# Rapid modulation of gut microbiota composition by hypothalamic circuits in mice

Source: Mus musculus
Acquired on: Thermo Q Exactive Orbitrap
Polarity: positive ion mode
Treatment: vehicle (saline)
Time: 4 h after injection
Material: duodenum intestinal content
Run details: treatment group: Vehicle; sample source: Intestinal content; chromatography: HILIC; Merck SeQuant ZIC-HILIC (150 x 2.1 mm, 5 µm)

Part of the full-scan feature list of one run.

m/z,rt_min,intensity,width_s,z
567.3494,2.20,8.6e4,13,-
477.2481,2.20,8.3e4,13,-
860.5427,2.20,8.1e4,13,-
496.2203,2.20,7.5e4,10,-
301.1753,2.20,6.8e4,40,-
158.0811,2.20,5.9e4,40,-
83.0501,2.20,3.5e4,53,-
734.5768,2.25,1.4e6,13,1
274.1393,2.25,6.8e5,13,1
288.1550,2.25,1.0e5,30,-
148.0967,2.25,5.1e4,17,-
180.0809,2.25,3.7e4,23,-
456.2810,2.31,1.5e6,13,1
413.2753,2.31,7.6e5,13,1
286.1757,2.31,4.8e5,13,-
141.1021,2.31,4.6e5,13,-
340.2302,2.31,2.7e5,10,-
332.1810,2.31,2.5e5,20,-
597.3058,2.31,2.3e5,23,1
329.1524,2.31,2.0e5,13,-
320.1270,2.31,2.0e5,13,-
264.1075,2.31,1.7e5,13,-
246.0969,2.31,1.6e5,13,-
470.2969,2.31,1.3e5,13,-
138.0549,2.31,9.4e4,20,-
510.2699,2.31,6.3e4,36,-
126.0913,2.31,5.3e4,27,-
466.1992,2.31,5.0e4,13,-
534.3462,2.31,3.8e4,17,-
156.1382,2.31,3.3e4,36,-
130.1590,2.36,1.3e6,27,-
357.2127,2.36,1.1e6,17,1
496.3121,2.36,9.2e5,13,1
836.5424,2.36,8.4e5,17,1
272.1601,2.36,4.7e5,17,1
217.1181,2.36,3.8e5,17,-
435.1902,2.36,3.5e5,13,-
364.1861,2.36,2.1e5,10,-
261.1440,2.36,1.3e5,13,-
394.1966,2.36,8.0e4,23,-
145.0970,2.36,6.5e4,23,-
235.0745,2.36,6.2e4,27,-
385.2722,2.36,5.0e4,23,-
544.2784,2.36,4.2e4,17,-
528.2806,2.36,4.0e4,27,-
399.2597,2.42,6.8e5,17,1
427.2546,2.42,4.5e5,17,-
482.3293,2.42,4.0e5,23,1
258.1445,2.42,3.5e5,13,-
371.2283,2.42,2.9e5,30,-
431.2320,2.42,2.2e5,13,-
162.0760,2.42,1.9e5,10,-
442.2647,2.42,1.5e5,13,-
484.2758,2.42,1.4e5,13,-
210.1487,2.42,1.3e5,20,-
812.5428,2.42,1.2e5,13,1
142.1226,2.42,6.9e4,33,-
544.3125,2.42,6.7e4,26,-
448.2532,2.42,6.5e4,23,-
814.5558,2.42,6.4e4,13,-
583.2902,2.42,6.2e4,17,-
450.2693,2.42,5.4e4,23,-
417.2337,2.42,4.9e4,10,-
155.0814,2.42,3.6e4,30,-
457.2652,2.42,3.4e4,26,-
71.0604,2.42,3.3e4,50,-
180.0878,2.47,6.7e5,13,-
359.1918,2.47,4.3e5,13,-
480.2772,2.47,3.4e5,20,1
486.2918,2.47,1.9e5,17,-
161.0920,2.47,1.8e5,17,-
441.2704,2.47,1.5e5,17,-
564.3582,2.47,1.1e5,17,-
418.2252,2.47,9.7e4,13,-
388.1531,2.47,9.6e4,13,-
452.3366,2.47,8.8e4,13,-
463.2219,2.47,8.8e4,17,-
540.3377,2.47,6.9e4,33,-
383.2284,2.47,6.5e4,13,-
500.2956,2.47,6.4e4,20,-
362.2028,2.53,1.1e6,13,-
123.0854,2.53,8.5e5,13,-
256.1288,2.53,2.7e5,13,-
81.0420,2.53,9.8e4,69,-
589.3003,2.53,9.6e4,13,-
464.2485,2.53,8.8e4,20,-
557.3614,2.53,6.6e4,17,-
287.1597,2.53,6.5e4,17,-
144.1382,2.53,4.7e4,33,-
529.2939,2.58,1.2e6,13,1
403.2181,2.58,1.0e6,10,-
524.3437,2.58,8.2e5,13,1
788.5428,2.58,4.4e5,17,1
147.0763,2.58,2.5e5,13,-
790.5577,2.58,2.5e5,17,1
277.0848,2.58,2.0e5,13,-
499.3557,2.58,1.9e5,10,-
226.1435,2.58,1.9e5,17,-
431.2495,2.58,1.7e5,13,-
484.3126,2.58,1.6e5,13,-
420.2446,2.58,1.4e5,10,-
146.0270,2.58,1.3e5,43,-
742.5372,2.58,1.2e5,13,-
512.2681,2.58,9.9e4,20,-
434.2381,2.58,9.3e4,23,-
303.1546,2.58,8.3e4,17,-
337.2722,2.58,8.0e4,27,-
284.1602,2.58,7.9e4,17,-
770.5682,2.58,7.8e4,13,-
223.1690,2.58,7.5e4,13,-
387.2232,2.58,6.5e4,33,-
573.3563,2.58,4.9e4,17,-
626.3882,2.58,4.4e4,13,-
143.0814,2.58,3.7e4,46,-
443.2495,2.58,3.4e4,40,-
512.3074,2.64,5.8e5,13,-
118.0684,2.64,5.3e5,20,1
276.1008,2.64,4.1e5,20,-
189.0868,2.64,3.9e5,10,-
292.1209,2.64,3.1e5,13,-
320.1600,2.64,2.5e5,13,-
505.2321,2.64,2.3e5,10,-
534.3091,2.64,1.7e5,17,1
173.0848,2.64,1.7e5,13,-
411.2597,2.64,1.2e5,13,-
375.1691,2.64,1.2e5,13,-
207.0569,2.64,1.2e5,13,-
344.2177,2.64,1.1e5,10,-
666.3844,2.64,1.0e5,17,1
114.0550,2.64,9.9e4,13,-
429.2340,2.64,9.0e4,33,-
344.1809,2.64,8.9e4,17,-
315.1368,2.64,6.1e4,20,-
318.1653,2.64,5.9e4,17,-
412.1054,2.64,5.4e4,13,-
148.0604,2.64,4.7e4,17,-
501.2883,2.64,3.6e4,23,-
145.1083,2.64,3.4e4,83,-
240.1438,2.64,3.3e4,26,-
150.0773,2.69,1.9e5,13,-
162.1275,2.69,1.8e5,10,-
340.2590,2.69,1.8e5,17,-
139.0501,2.69,1.1e5,17,-
822.5631,2.69,8.0e4,20,-
628.4043,2.69,7.5e4,16,-
389.1845,2.69,7.0e4,13,-
416.2133,2.75,6.3e5,16,1
513.2979,2.75,3.1e5,26,1
430.2946,2.75,2.5e5,13,1
448.3051,2.75,2.1e5,13,-
152.0540,2.75,2.1e5,13,-
700.3691,2.75,1.9e5,16,-
412.2839,2.75,1.6e5,13,-
132.0477,2.75,1.2e5,13,-
529.3287,2.75,9.4e4,13,-
671.3972,2.75,8.7e4,13,-
438.2692,2.75,7.1e4,16,-
367.1527,2.75,6.3e4,13,-
327.1658,2.75,5.4e4,23,-
744.5519,2.75,3.9e4,16,-
135.0790,2.75,3.8e4,60,-
171.0762,2.75,3.6e4,20,-
498.3242,2.80,5.6e5,13,1
130.0498,2.80,3.6e5,20,-
433.2404,2.80,2.7e5,16,-
294.2059,2.80,2.4e5,16,-
350.1705,2.80,2.2e5,13,-
83.0399,2.80,2.2e5,13,-
718.5374,2.80,1.6e5,20,1
388.2071,2.80,1.3e5,20,-
316.1862,2.80,1.1e5,20,-
532.2935,2.80,1.0e5,16,-
189.1233,2.80,1.0e5,20,-
746.5683,2.80,8.7e4,23,1
346.1967,2.80,8.1e4,26,-
245.0951,2.80,8.0e4,20,-
608.3837,2.80,5.6e4,13,-
378.1662,2.80,4.7e4,13,-
308.2216,2.80,4.3e4,20,-
171.1126,2.80,3.9e4,43,-
325.2116,2.86,6.1e5,13,1
184.0603,2.86,4.4e5,20,1
300.1914,2.86,2.4e5,16,-
201.1232,2.86,1.8e5,13,-
510.3279,2.86,1.5e5,26,1
494.2567,2.86,9.9e4,30,-
175.1075,2.86,9.7e4,13,-
228.0863,2.86,8.0e4,13,-
526.2642,2.86,7.7e4,16,-
83.0698,2.86,4.8e4,42,-
68.0496,2.86,3.6e4,60,-
130.0862,2.91,1.5e6,33,-
84.0807,2.91,1.3e6,109,-
290.1164,2.91,1.0e6,13,-
229.1180,2.91,6.7e5,23,1
661.3547,2.91,4.3e5,13,-
146.9801,2.91,4.3e5,23,-
163.0577,2.91,4.1e5,10,-
428.2499,2.91,3.0e5,16,1
81.0459,2.91,2.7e5,10,-
